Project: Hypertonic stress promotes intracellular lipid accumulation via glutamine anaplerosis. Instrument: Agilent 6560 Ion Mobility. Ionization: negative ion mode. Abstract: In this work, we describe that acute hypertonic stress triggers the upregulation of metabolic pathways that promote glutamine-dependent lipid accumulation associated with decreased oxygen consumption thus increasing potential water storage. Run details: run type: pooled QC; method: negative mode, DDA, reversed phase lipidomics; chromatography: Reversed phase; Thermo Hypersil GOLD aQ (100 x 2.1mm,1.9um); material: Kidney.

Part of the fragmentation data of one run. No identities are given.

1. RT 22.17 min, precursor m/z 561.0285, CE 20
120.9918:39 123.0432:43 145.0075:42 167.0079:69 170.9841:64 185.0267:66 185.1159:45 210.9802:54 211.0325:65 217.9983:42 241.0094:62 343.1371:38 356.9700:39 356.9940:78 370.9989:51 376.9980:100 377.0190:61 396.9785:51 397.0463:40 417.0469:66 420.9659:44 543.8835:39

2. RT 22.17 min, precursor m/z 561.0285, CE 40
129.0580:58 187.0953:41 202.9888:34 210.9782:44 266.9875:45 292.9812:39 302.9881:85 308.9933:62 311.0100:29 313.0503:61 317.0078:46 326.9844:52 336.9907:37 350.9925:27 378.9792:100 415.0196:83 416.9813:63 417.9715:47 426.9803:35 480.9802:45 533.2358:99 543.0059:47

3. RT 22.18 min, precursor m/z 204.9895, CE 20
116.9959:100 134.0377:3 135.8269:26 137.0735:5 148.0259:6 162.1146:9 164.9958:14 167.8754:6 169.1616:3 174.9210:3 175.0267:3 188.9876:10 189.9447:4 191.1984:39 193.0589:4 199.7716:6 200.1157:5 200.7950:17 202.9487:10

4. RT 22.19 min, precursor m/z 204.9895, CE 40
113.0463:32 117.8568:67 120.9270:26 126.9452:100 134.8318:95 142.0762:79 146.1202:26 146.9619:26 154.1970:47 156.9681:47 157.0334:37 165.2058:80 192.8776:39 200.1944:32 200.8246:58 200.8788:32 201.0463:42

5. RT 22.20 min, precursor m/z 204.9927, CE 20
111.0205:3 112.0247:3 118.9175:5 121.9807:11 122.0690:5 128.0483:4 135.0257:6 139.9377:7 144.9625:3 150.0931:8 161.1202:8 164.9878:100 165.9481:4 174.0759:3 179.2048:5 182.0316:14 185.8605:16 202.2213:4 203.1965:4

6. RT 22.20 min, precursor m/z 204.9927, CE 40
105.0744:86 128.0955:35 130.0071:35 141.9270:45 147.9881:68 149.1660:55 152.0417:60 165.0047:60 166.9980:25 169.1978:25 170.0175:30 171.1389:25 175.1878:25 180.8702:50 183.8926:43 187.0580:36 187.1852:35 188.2236:25 191.1396:100 193.8409:35 198.9910:85 200.9185:62

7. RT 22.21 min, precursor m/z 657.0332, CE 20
112.9877:38 113.0593:54 192.9922:38 328.9874:41 344.0370:62 353.2672:72 372.9835:47 381.0042:47 394.9926:47 426.9977:65 433.0072:38 453.0160:100 469.0035:64 488.9785:53 492.9947:52 503.0173:58 513.0005:61 597.0559:45 607.5239:71 618.0305:37 637.0461:40 657.0312:43

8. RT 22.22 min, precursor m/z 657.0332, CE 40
143.0690:53 167.9829:73 168.9948:64 173.0032:75 198.0079:70 314.9980:57 331.0242:97 333.0141:57 345.2088:100 351.9917:61 359.0163:94 366.9703:57 381.0024:93 392.9731:78 400.9845:54 408.9927:52 426.9962:53 432.9789:65 450.9302:83 470.9682:76 491.0374:94 504.9725:62

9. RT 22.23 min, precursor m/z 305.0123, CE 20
106.8926:7 113.9905:51 116.9963:75 137.0938:7 149.0002:41 161.0032:62 178.9928:100 179.0202:9 187.8899:11 190.9186:8 192.9947:36 203.2262:6 217.0180:21 219.2169:15 224.9614:9 237.0884:21 244.1127:31 244.9819:23 280.7350:8 284.9768:57 292.2685:10 296.1447:7

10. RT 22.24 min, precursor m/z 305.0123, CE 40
106.9789:4 111.0036:100 111.0553:6 123.8656:7 128.9192:7 141.0713:14 147.1463:6 151.0012:20 155.1743:11 156.9896:46 175.1740:10 180.2343:4 183.1874:9 188.9926:43 193.0945:4 196.9948:24 209.8967:7 210.2041:6 213.8745:5 272.0704:4 297.1747:7 298.1183:4

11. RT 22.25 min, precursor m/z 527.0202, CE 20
121.0267:63 125.0989:53 139.0769:65 142.0586:89 173.1175:52 217.0295:47 281.2124:49 322.9982:71 343.0137:97 358.9909:45 376.4263:38 386.9850:59 396.9913:36 403.0006:43 458.9814:46 466.3316:50 466.9630:60 466.9939:45 482.9961:42 483.0269:45 486.9989:43 507.0100:100

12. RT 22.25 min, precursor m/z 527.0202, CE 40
112.9878:58 178.9871:69 197.0017:84 200.9948:77 214.9881:50 239.0076:65 270.9880:95 273.0132:60 297.0051:78 301.0345:59 302.9833:70 315.0086:60 319.0306:91 324.9910:92 335.0121:68 358.9775:53 362.9836:61 363.0215:72 368.9735:100 391.3533:82 397.9727:98 409.3102:56

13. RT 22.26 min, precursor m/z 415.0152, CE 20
152.9991:17 161.0011:25 164.9843:20 182.9906:97 183.1028:21 197.0036:100 211.2033:14 213.0566:43 219.0459:23 243.0032:45 248.9794:47 249.0022:94 250.9912:84 262.9728:24 267.0089:34 276.9865:54 280.9846:44 290.9817:37 328.9815:49 330.0411:66 340.8916:16 395.0007:49

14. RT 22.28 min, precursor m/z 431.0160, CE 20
152.9951:100 193.0275:67 218.9909:34 222.2373:22 226.9923:66 246.9777:83 246.9963:45 252.9888:36 254.9675:26 259.1149:45 267.0025:38 278.9767:20 280.9973:29 303.9866:87 322.9922:45 324.9862:73 330.9802:34 331.2405:21 360.9820:85 391.0031:58 399.9706:22 411.0037:27

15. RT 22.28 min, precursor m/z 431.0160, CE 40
112.9990:66 143.0775:45 179.0358:31 186.9953:41 190.9907:20 191.9870:57 201.0025:91 203.0088:45 210.0254:34 210.9968:71 226.9893:36 234.9991:46 235.0199:100 247.0011:63 256.9788:92 259.0023:26 264.9893:24 280.9805:76 288.9892:50 302.9995:74 305.0229:61 330.9833:21

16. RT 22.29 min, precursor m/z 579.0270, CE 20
112.9844:61 113.0578:48 212.9945:63 235.0406:49 236.0168:42 265.1429:56 306.9948:65 336.9878:59 351.0027:45 353.0157:48 372.9929:52 374.9856:100 375.0228:58 388.9795:61 391.0090:44 394.9907:59 412.9876:58 415.0023:47 455.0204:68 473.0610:67 495.0439:52 533.4163:66

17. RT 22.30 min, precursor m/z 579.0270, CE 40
113.0599:90 153.0818:88 155.9943:74 193.0080:98 204.9903:91 214.9947:65 216.9927:64 246.9999:100 248.9970:96 253.2549:49 255.0007:92 276.0070:82 340.9820:69 343.9811:73 365.9716:97 374.9915:94 388.9836:56 394.9940:77 430.9759:69 477.4352:54 479.1031:63 561.5203:79

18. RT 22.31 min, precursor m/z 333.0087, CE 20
115.0848:5 154.2013:11 156.0735:100 178.9908:76 181.9984:45 209.0060:36 213.0972:10 214.0728:5 222.9189:29 231.0404:38 245.9327:5 261.1659:7 261.7618:14 268.2876:6 272.9841:30 273.0182:83 273.2344:12 293.0003:37 299.7773:5 303.7657:93 303.8101:7 308.6773:5

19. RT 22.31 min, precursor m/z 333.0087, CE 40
119.0002:7 128.9920:92 131.8729:8 132.9932:16 144.9888:88 156.9899:76 164.9963:63 165.0271:4 166.9905:36 168.9912:79 181.0085:100 192.8788:6 215.9182:7 221.0623:5 224.7685:6 225.1648:7 238.8311:10 244.9803:58 245.0173:8 269.9398:4 284.7808:4 299.1618:9

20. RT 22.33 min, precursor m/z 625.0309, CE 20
111.0812:49 169.0451:42 316.9834:43 351.0050:40 351.0257:69 357.0163:41 364.0131:51 383.0067:100 401.0032:96 410.9897:43 412.9806:63 420.9690:64 421.0062:81 422.9887:47 432.9946:66 440.9755:41 441.0167:84 457.0041:56 473.0229:49 492.0083:43 560.0433:62 605.0466:48

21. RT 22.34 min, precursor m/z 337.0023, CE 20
108.9910:35 152.9974:41 159.1797:8 164.9919:51 166.9935:35 181.0086:15 193.0132:25 202.9944:32 204.9901:89 210.9929:60 216.9730:49 217.0026:7 235.1062:14 249.0174:17 257.0428:40 279.1922:7 292.9877:11 296.9913:100 297.1254:8 311.3095:7 311.9047:20 319.0063:38

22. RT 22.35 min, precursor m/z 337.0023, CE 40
114.9430:5 116.9901:85 122.0994:11 123.9739:8 152.9928:36 156.9201:6 172.9973:44 173.0360:51 179.0152:100 179.0724:7 180.9867:77 186.9984:30 202.9933:89 203.9604:19 206.0461:6 219.2259:6 228.9850:19 268.9838:71 271.9503:7 294.9433:5 303.3376:8 313.1217:7

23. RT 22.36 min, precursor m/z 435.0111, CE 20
112.9838:67 113.0574:15 132.9902:63 143.0728:47 164.9963:100 179.0100:61 210.9930:65 224.9976:66 232.0247:67 248.2471:12 270.0138:24 273.1864:67 274.9718:64 280.9799:26 287.9996:58 290.9866:46 305.9897:57 314.9788:79 334.9897:94 369.8144:14 374.9706:58 391.1552:25

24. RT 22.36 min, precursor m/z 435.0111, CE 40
101.9934:67 116.9952:46 141.9980:41 164.9921:63 167.0841:42 172.0343:72 174.9999:80 180.9832:95 191.9903:68 207.9946:46 228.9916:79 237.9798:59 239.0092:55 250.9911:49 263.0074:56 264.9862:50 284.9924:29 288.9913:36 290.9868:52 296.9982:100 326.9882:25 328.9888:33

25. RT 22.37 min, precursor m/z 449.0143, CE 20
113.0554:77 137.0011:31 161.0007:27 220.9799:37 228.9907:100 230.9961:16 256.9838:50 264.9916:29 266.9890:26 270.9837:35 301.0085:19 304.9997:88 306.0150:27 319.0117:66 324.9881:35 350.9651:41 353.0657:32 355.9938:35 388.4242:16 389.0035:17 403.2675:43 428.9575:23

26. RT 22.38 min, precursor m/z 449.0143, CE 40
101.9901:47 152.9989:100 169.9783:38 179.0122:76 182.9878:60 187.0188:41 193.0242:28 211.0482:12 212.9771:58 213.0128:67 213.8188:16 220.9797:16 221.0007:96 240.9886:40 260.9877:57 265.0345:17 273.9871:21 280.0002:31 281.8894:22 282.3450:14 308.9771:62 317.1516:27

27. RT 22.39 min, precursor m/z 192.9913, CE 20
100.0260:22 101.8809:38 104.9248:27 105.0067:87 112.0173:27 117.1488:17 117.8915:76 122.8693:19 140.8898:22 143.0060:25 146.0235:100 149.1957:27 153.8303:25 154.0373:19 163.0589:25 164.1885:27 165.1477:19 167.1329:25 171.2185:21 178.1546:25 180.1784:23 181.9613:27

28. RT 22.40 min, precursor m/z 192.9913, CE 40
108.9588:71 112.0933:23 113.0426:36 117.1152:32 118.8902:37 123.0080:41 123.9778:50 130.9582:41 137.8368:34 145.9353:23 149.8376:45 151.1898:23 153.2013:23 158.0589:37 169.0441:81 170.8378:29 170.9569:100 171.8264:54 175.8971:65 182.8582:60

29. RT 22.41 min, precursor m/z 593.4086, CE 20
100.0438:46 158.0110:49 210.0130:47 261.0105:100 312.9897:55 333.0526:61 342.9967:72 349.0057:64 349.1767:57 387.0052:95 387.0464:65 388.9716:64 404.9944:77 406.0089:63 408.9701:85 411.9926:82 429.9891:97 446.9630:61 456.9852:47 485.0449:65 505.5012:68 514.9815:53

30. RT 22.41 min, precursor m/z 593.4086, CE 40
171.0036:53 206.9877:90 236.9900:71 237.9912:91 242.9890:79 244.9808:58 250.9949:53 315.9954:52 322.0011:90 342.0158:58 343.9812:100 346.9901:57 348.9839:48 353.3428:48 354.9971:61 369.0346:71 378.9775:66 390.7899:49 396.0380:85 399.0153:58 473.0290:73 575.5298:58

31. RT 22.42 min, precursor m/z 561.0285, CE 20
112.9865:73 159.9137:60 207.0082:100 210.9837:67 212.0437:73 263.0132:51 272.9872:75 281.0159:66 322.9990:48 327.2185:72 334.9937:51 349.0054:51 377.0013:53 389.0213:44 389.9719:47 397.0079:58 400.9996:55 415.0142:48 432.9907:54 435.0103:61 457.0172:63 460.9814:50

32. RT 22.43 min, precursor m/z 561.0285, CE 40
112.9760:54 124.0838:50 149.0016:55 216.9889:40 224.9834:42 249.0139:63 256.9978:80 264.9962:49 266.9963:62 270.9994:38 291.0047:59 329.9722:41 332.9959:38 336.9850:100 346.9857:36 353.3014:69 354.9844:36 368.9752:40 406.9468:40 416.9472:54 417.0098:63 436.9896:64

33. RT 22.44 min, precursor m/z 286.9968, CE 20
113.1399:9 116.9950:91 125.0107:25 138.9979:71 144.1375:7 150.1442:5 171.1571:8 176.9952:45 178.0756:6 178.9923:89 184.0637:5 192.9882:56 193.0913:7 206.9875:100 216.0766:6 216.2606:5 225.2121:47 246.0853:17 259.8080:5 266.9809:28 267.0137:40 267.2295:15

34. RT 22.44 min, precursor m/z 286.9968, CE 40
107.0128:21 110.9988:17 111.8665:4 127.8634:4 128.9949:100 129.8723:4 140.9932:50 154.9883:60 158.9121:5 162.0144:34 173.9429:4 176.9939:32 189.8725:4 192.9881:20 206.0711:5 228.0223:4 237.0881:5 239.1859:5 243.3007:8 257.2143:6 263.0177:4 278.9784:14

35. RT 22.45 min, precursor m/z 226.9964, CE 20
102.0776:4 109.0143:100 115.9779:3 122.0206:4 125.8546:5 130.8448:4 131.8889:8 139.1737:5 161.9951:3 162.9080:3 166.1455:21 170.9070:3 178.9914:91 179.0187:8 183.1027:8 188.9971:4 192.1838:6 203.2262:3 213.0363:5 217.1768:4 220.9168:5 223.7949:10

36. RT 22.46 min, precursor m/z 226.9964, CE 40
114.9245:14 115.0845:4 116.9934:100 117.8953:10 121.9505:3 123.0389:4 129.0890:6 130.1181:8 139.8307:5 150.8138:3 163.0145:4 181.9988:31 186.9522:3 200.0174:5 203.9008:3 206.0611:14 213.1684:17 214.1338:3

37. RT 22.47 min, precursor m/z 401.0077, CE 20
111.0761:100 165.1523:30 180.1929:30 190.9887:45 194.9877:70 216.9926:76 232.9947:52 237.0061:31 241.0068:73 249.0347:38 256.9997:57 270.9815:45 276.9886:20 292.9854:94 316.9615:33 320.9922:79 325.1220:73 329.0302:56 337.0064:31 340.9824:48 341.2639:63 360.9823:46

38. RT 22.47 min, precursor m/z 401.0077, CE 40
104.0434:19 104.9818:7 142.9865:54 143.0060:9 147.0012:85 152.9954:81 169.1119:8 178.9950:82 204.9851:63 220.0761:15 228.9898:79 256.9855:40 271.8758:10 271.9928:56 274.9886:16 278.0501:9 282.1115:13 292.9968:25 314.9775:48 316.9807:100 344.1023:9 374.9064:12

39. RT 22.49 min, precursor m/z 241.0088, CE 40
102.9986:100 103.0347:4 111.9658:5 114.9617:6 137.9582:5 160.1727:4 163.9025:3 208.1224:4 210.1832:4 229.7615:4 237.1901:8

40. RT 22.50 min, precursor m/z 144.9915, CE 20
103.1375:38 111.9584:77 113.9092:47 132.1685:77 137.0310:46 141.9519:92 142.8397:100

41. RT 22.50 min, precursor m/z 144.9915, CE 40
102.0213:21 103.0917:75 103.8842:48 106.8962:29 112.0504:29 120.0188:33 123.0428:100 127.1646:29 130.0190:33 130.9324:67 130.9562:21 131.8450:33

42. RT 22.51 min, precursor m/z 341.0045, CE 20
115.0367:100 128.9929:65 140.9937:11 141.0526:71 157.8885:7 188.9974:52 204.9800:30 216.9885:72 248.9992:48 260.9966:90 263.9987:95 265.8513:16 272.9950:50 274.2543:7 279.2291:64 283.2565:66 291.1835:72 300.9872:99 311.1874:26 314.8116:19 323.2227:59 328.0382:25

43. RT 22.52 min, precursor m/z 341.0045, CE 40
112.9354:10 119.0458:93 123.9855:6 133.1729:51 166.9934:21 169.9951:100 189.0132:62 190.9090:8 197.9986:36 198.0181:6 199.0088:75 204.9919:28 217.9258:20 247.1935:29 256.9854:24 258.0346:6 260.7672:7 287.2971:9 293.0774:6 302.7263:6 323.8929:7 330.0228:32

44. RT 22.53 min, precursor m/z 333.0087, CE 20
107.9195:19 116.9929:87 137.0599:52 145.1458:7 200.9887:78 201.0463:8 202.1818:13 209.0063:50 216.9886:48 232.0668:9 244.9901:18 245.9996:80 248.0020:50 250.9960:78 265.0535:100 265.1022:8 267.1044:7 269.1767:13 272.9488:7 272.9774:43 293.3513:9 313.2329:7

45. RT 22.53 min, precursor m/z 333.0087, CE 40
108.9885:100 113.9463:4 118.9922:83 128.9113:10 175.8649:5 185.0139:53 187.1852:5 188.9780:9 197.8304:12 201.2288:8 212.2454:5 213.0871:5 216.9860:62 217.8738:5 244.2995:8 245.8671:5 256.9645:14 277.8414:6 291.2441:4 307.2740:6 308.9127:21 313.0080:5

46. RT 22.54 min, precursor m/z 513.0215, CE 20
109.0650:42 125.0606:62 125.0773:54 129.0548:69 157.0857:44 261.0031:67 275.0097:86 287.0321:100 288.9796:42 295.0379:58 300.9927:53 302.9885:49 329.0130:87 337.0440:100 346.9925:77 350.9865:94 367.0204:96 367.0401:97 433.0077:44 452.3782:90 473.9879:61 495.4246:60

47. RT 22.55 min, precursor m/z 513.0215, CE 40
131.0085:32 157.9919:52 180.9875:42 220.9965:85 222.9979:38 252.9851:91 259.0011:39 262.9867:59 282.9975:51 294.9744:100 296.2707:47 309.1851:25 310.1433:78 328.9938:56 330.9817:29 334.0484:46 350.0604:89 350.1532:29 389.9877:75 392.9854:32 412.9904:53 454.5069:25

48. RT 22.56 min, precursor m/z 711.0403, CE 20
214.8336:60 227.0013:54 310.9903:64 343.0199:73 367.0349:100 381.0324:59 387.0060:42 403.2367:43 416.0134:70 435.9765:71 436.0045:74 448.9973:45 466.9760:59 469.9807:54 487.0234:38 508.9823:62 569.0509:76 575.6628:74 585.4240:52 587.5776:55 648.0418:68 671.0316:50

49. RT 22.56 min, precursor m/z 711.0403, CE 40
116.9937:71 127.0708:38 192.9910:45 197.0685:66 206.9872:45 216.9911:99 226.9898:44 275.0569:40 369.9877:44 376.9779:71 383.0491:73 397.9760:39 412.9799:85 413.0191:61 427.9866:63 429.9888:48 431.0076:100 444.9820:40 470.9777:75 486.9690:46 495.9804:40 538.9720:61

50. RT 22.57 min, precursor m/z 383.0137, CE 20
114.8984:8 155.0625:52 167.0102:42 178.9922:80 195.9625:20 210.0087:25 230.9966:100 238.9850:58 241.1413:97 242.7316:14 244.0117:25 255.0004:45 265.0129:69 279.2287:25 281.0011:74 303.0077:10 314.9889:35 322.9915:51 324.0556:17 330.2180:14 342.7621:27 371.3471:8

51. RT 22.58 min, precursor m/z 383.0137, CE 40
111.9621:5 116.9962:100 153.0163:7 156.9857:31 161.0010:4 182.9810:21 187.1709:5 190.9924:81 194.9703:8 218.9851:28 228.7421:5 230.7657:10 230.9831:21 234.9566:6 238.9924:25 252.9872:36 275.9810:50 288.7072:4 326.3821:5 341.2897:5 343.0008:38 371.9771:7

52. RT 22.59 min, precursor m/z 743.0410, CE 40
100.9325:78 104.9964:77 187.0967:56 198.9842:87 231.0848:58 242.9839:83 282.9790:53 291.9895:65 360.9911:53 368.0386:100 379.2476:62 398.9716:76 408.0447:58 412.9960:54 418.9992:68 438.9968:68 450.9835:56 470.9755:72 473.0078:59 484.0102:60 622.4678:61 683.0992:89

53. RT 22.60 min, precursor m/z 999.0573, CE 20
252.9892:53 285.1229:81 305.0242:52 311.0410:51 315.0039:61 326.1898:67 332.9810:86 341.0043:85 342.2224:55 370.9937:100 474.9971:71 501.2592:57 588.9977:51 596.0106:51 606.9921:53 709.0842:64 753.0749:57 846.5281:68 855.0176:88 879.0170:47 953.8441:97 970.5673:62

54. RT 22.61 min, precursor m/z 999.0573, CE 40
123.0838:100 134.9897:64 194.9840:77 200.0019:70 230.9947:90 283.0356:87 304.9822:74 366.9781:57 377.2017:77 408.9909:59 409.0205:98 418.9933:56 490.9826:52 505.0114:75 520.9854:79 526.9382:61 560.9567:53 560.9979:50 582.9952:78 585.0123:54 609.0227:56 796.9948:96

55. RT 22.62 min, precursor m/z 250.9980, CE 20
110.1011:9 124.0436:14 134.0055:11 136.8904:9 139.9747:33 143.1474:15 144.9905:100 152.8264:11 169.1571:13 181.0433:10 185.0745:14 187.0236:41 191.0435:12 193.9546:10 197.7668:11 211.2124:22 219.1229:9 225.2118:14 226.2303:9 231.9503:19 237.1684:10 238.0312:14

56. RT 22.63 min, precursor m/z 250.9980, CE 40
100.0712:4 101.9581:7 103.0494:4 104.0470:5 104.9960:4 107.0868:5 120.9882:51 121.0608:6 135.0052:73 137.0898:7 145.9916:100 150.0207:13 155.8376:4 166.0470:4 179.9269:7 182.2318:6 214.1644:5 217.8329:5 230.2485:5 234.8983:4 236.9772:4 239.0389:17

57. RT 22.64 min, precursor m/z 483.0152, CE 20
111.0434:59 139.0017:28 144.9778:65 151.0011:52 163.1308:29 203.0104:42 205.0598:30 208.9495:65 250.9918:54 257.9767:30 299.0083:37 303.0390:29 306.9785:27 318.9850:30 320.9969:39 338.9910:72 351.9898:50 358.9881:100 379.0519:46 411.3212:31 436.4222:35 439.2653:50

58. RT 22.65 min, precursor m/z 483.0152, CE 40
116.9951:39 147.0046:60 162.9993:100 178.7924:99 182.0119:54 226.9987:61 231.0061:43 238.9912:92 252.9933:65 254.9894:94 255.9932:50 258.9968:62 262.9902:69 272.9951:50 280.9806:58 290.9864:38 295.0047:38 296.9772:63 302.9908:42 321.0414:37 353.9817:67 362.9768:33

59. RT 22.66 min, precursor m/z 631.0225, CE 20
102.9327:55 112.9819:100 143.0224:53 143.0697:85 155.0716:81 180.9866:62 220.0355:67 241.0079:81 262.1365:58 357.9972:52 378.9781:73 383.0064:55 407.0005:53 420.9897:92 447.0016:49 454.9910:65 500.9181:52 521.5779:83 531.0001:83 547.0392:50 568.8293:81 587.6116:69

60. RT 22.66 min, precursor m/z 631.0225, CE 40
101.0001:62 112.9841:87 127.0393:38 134.9870:69 176.9926:61 183.1759:78 252.0015:49 297.0492:54 300.9862:36 320.9930:46 335.0317:52 351.0267:63 377.9888:96 379.0345:36 383.0108:56 387.0061:100 394.9782:46 402.9720:41 404.9769:57 420.9870:85 488.9915:59 491.0312:52

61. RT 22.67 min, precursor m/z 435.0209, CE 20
107.0100:31 109.9995:78 113.0624:94 142.1488:100 142.9735:38 184.9337:64 233.0183:45 244.9821:93 263.0083:20 266.9693:59 267.0152:55 284.9972:33 290.9899:84 294.9924:15 306.9904:95 326.9819:46 328.0677:17 332.9734:20 366.9746:35 394.9746:32 395.0457:68 412.9364:20

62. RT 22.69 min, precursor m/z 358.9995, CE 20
114.0875:30 142.1176:49 142.1342:11 142.9023:11 167.0108:36 175.1878:27 180.1135:11 204.9845:14 209.1620:19 210.0227:10 225.1878:29 229.2209:11 234.9841:57 240.0587:27 253.1774:100 253.2098:11 254.9820:41 258.1746:60 269.2071:53 290.7015:11 291.7932:12 298.9935:54

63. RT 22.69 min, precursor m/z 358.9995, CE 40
116.9952:18 123.9955:100 124.0306:7 124.0397:7 128.0799:5 128.9970:50 133.1215:7 135.0041:62 140.9884:13 146.0908:6 151.0013:44 176.9929:53 214.2617:11 224.9093:5 235.1062:7 240.9836:66 242.9812:29 253.1710:7 299.9561:11 315.7419:6 341.2769:6 355.1731:8
